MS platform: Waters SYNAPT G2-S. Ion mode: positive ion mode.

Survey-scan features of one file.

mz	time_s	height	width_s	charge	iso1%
460.471	1471	5.1e2	24	-	-
631.102	1471	3.7e2	24	1	57
144.925	1471	2.1e2	26	-	-
160.899	1472	5.2e2	19	-	-
350.103	1472	4.8e2	9	-	-
689.180	1472	3.4e2	21	-	-
539.152	1472	3.0e2	34	-	-
305.041	1472	2.8e2	35	-	-
792.657	1472	2.3e2	27	-	-
275.101	1473	3.4e2	35	-	-
289.066	1473	3.3e2	14	-	-
615.392	1473	3.0e2	10	-	-
725.215	1473	2.9e2	28	-	-
552.624	1473	2.8e2	17	-	-
409.176	1473	2.6e2	18	-	-
473.127	1473	2.6e2	11	-	-
659.468	1473	2.3e2	20	-	-
389.087	1473	2.1e2	23	-	-
176.872	1474	5.4e2	28	-	-
440.169	1474	2.8e2	26	-	-
338.962	1474	2.6e2	9	-	-
804.229	1474	2.3e2	16	-	-
526.420	1474	2.2e2	17	-	-
423.468	1474	2.1e2	9	-	-
217.101	1475	3.7e2	56	-	-
802.247	1475	2.2e2	8	-	-
332.358	1475	2.2e2	11	-	-
102.966	1475	2.1e2	30	-	-
402.212	1475	2.1e2	11	-	-
133.061	1476	4.6e2	46	-	-
360.952	1476	3.4e2	26	-	-
837.231	1476	3.1e2	5	-	-
331.055	1476	2.7e2	34	-	-
416.031	1476	2.2e2	15	-	-
226.176	1477	5.1e2	27	-	-
170.126	1477	3.7e2	18	-	-
315.081	1477	3.7e2	19	-	-
334.132	1477	2.9e2	26	-	-
394.433	1477	2.7e2	24	-	-
342.014	1477	2.4e2	10	-	-
247.037	1477	2.4e2	15	-	-
547.352	1477	2.3e2	27	-	-
472.442	1478	5.0e2	19	-	-
359.118	1478	4.7e2	22	-	-
386.117	1478	3.2e2	21	-	-
157.972	1478	3.2e2	17	-	-
361.053	1478	3.0e2	18	-	-
350.107	1479	5.2e2	15	-	-
688.198	1479	3.7e2	8	-	-
346.342	1479	3.5e2	31	-	-
287.088	1479	2.1e2	21	-	-
502.489	1480	5.2e2	8	-	-
706.109	1480	3.9e2	6	-	-
474.461	1480	3.6e2	9	-	-
312.359	1480	3.3e2	8	-	-
663.440	1480	2.5e2	25	1	59
751.220	1480	2.2e2	18	-	-
614.171	1481	4.9e2	12	-	-
258.275	1481	4.8e2	40	-	-
304.054	1481	2.8e2	13	-	-
334.129	1481	2.2e2	6	-	-
332.349	1482	3.2e2	20	-	-
363.305	1482	2.4e2	15	-	-
294.069	1482	2.1e2	9	-	-
727.211	1483	2.2e2	17	-	-
361.061	1483	2.1e2	12	-	-
531.527	1483	2.1e2	12	-	-
280.112	1483	2.1e2	20	-	-
350.103	1487	3.1e2	13	-	-
416.027	1487	2.3e2	29	-	-
522.585	1488	4.4e2	4	-	-
342.011	1490	2.5e2	13	-	-
324.982	1490	2.2e2	10	-	-
708.122	1491	4.2e2	18	-	-
114.892	1491	3.1e2	8	-	-
489.312	1491	2.1e2	8	-	-
139.121	1492	2.7e2	17	-	-
837.234	1492	2.4e2	12	-	-
708.113	1495	4.1e2	12	-	-
